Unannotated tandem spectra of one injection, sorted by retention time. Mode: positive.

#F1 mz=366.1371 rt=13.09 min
strong (>30%): 106.0336 117.0632 201.1122 243.1062 267.1319 320.1553 322.1364

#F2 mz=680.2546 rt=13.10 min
strong (>30%): 337.1028 365.1331
medium (5-30%): 338.1052 366.1352
weak (<5%): 367.1381

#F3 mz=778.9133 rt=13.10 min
strong (>30%): 117.0865 175.1287 215.1456 233.1728 291.2166 447.2853 643.5293 644.5306 679.4619
medium (5-30%): 273.1852 505.3327 525.3514 621.4162 737.4954

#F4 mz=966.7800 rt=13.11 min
strong (>30%): 309.2788 966.7744
medium (5-30%): 181.1153 193.1324 207.1319 209.1557 231.1167 291.2636 310.2849 343.1824 441.3529 767.4347 963.7078 964.7221

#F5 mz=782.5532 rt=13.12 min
strong (>30%): 115.0701 117.0873 157.1168 175.1291 184.0700 233.1722 447.3017 505.3366 563.3802 621.4149 643.5237 644.5294 737.5040 780.5579

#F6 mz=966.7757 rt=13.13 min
strong (>30%): 309.2780 966.7873
medium (5-30%): 127.1447 144.0957 175.9474 275.1708 294.9439 310.2780 315.2860 343.7735 353.2971 765.4412 963.7630 964.7292

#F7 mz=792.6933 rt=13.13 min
strong (>30%): 309.2755 311.2915 312.2968
medium (5-30%): 149.1291 183.2050 184.0667 313.2976 391.2131 453.3044 788.6025 789.5283 789.5979 790.3494 792.6873

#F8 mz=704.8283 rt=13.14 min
strong (>30%): 365.1343
medium (5-30%): 117.0875 175.1306 215.1402 233.1714 244.1637 302.2069 366.1359 389.2537 447.2913 505.3295 563.3759 621.4183 679.4583

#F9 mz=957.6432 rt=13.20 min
strong (>30%): 337.1020
medium (5-30%): 307.2615 309.2779 338.1053 365.1327

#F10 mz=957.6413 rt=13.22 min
strong (>30%): 337.1016
medium (5-30%): 309.2779 338.1027 365.1347
weak (<5%): 366.1345

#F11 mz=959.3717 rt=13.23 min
strong (>30%): 337.1017
medium (5-30%): 338.1055 339.1098 365.1374 643.5228
weak (<5%): 309.2790

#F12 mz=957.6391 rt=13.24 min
strong (>30%): 337.1036
medium (5-30%): 177.1080 309.2741 338.1054 365.1357
weak (<5%): 133.0816 643.5282

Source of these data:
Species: Homo sapiens
MS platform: maXis
Study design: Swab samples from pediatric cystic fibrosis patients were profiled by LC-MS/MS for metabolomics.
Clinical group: pediatric cystic fibrosis
Method: maXis LC-MS/MS
Dataset: Pediatric CF samples
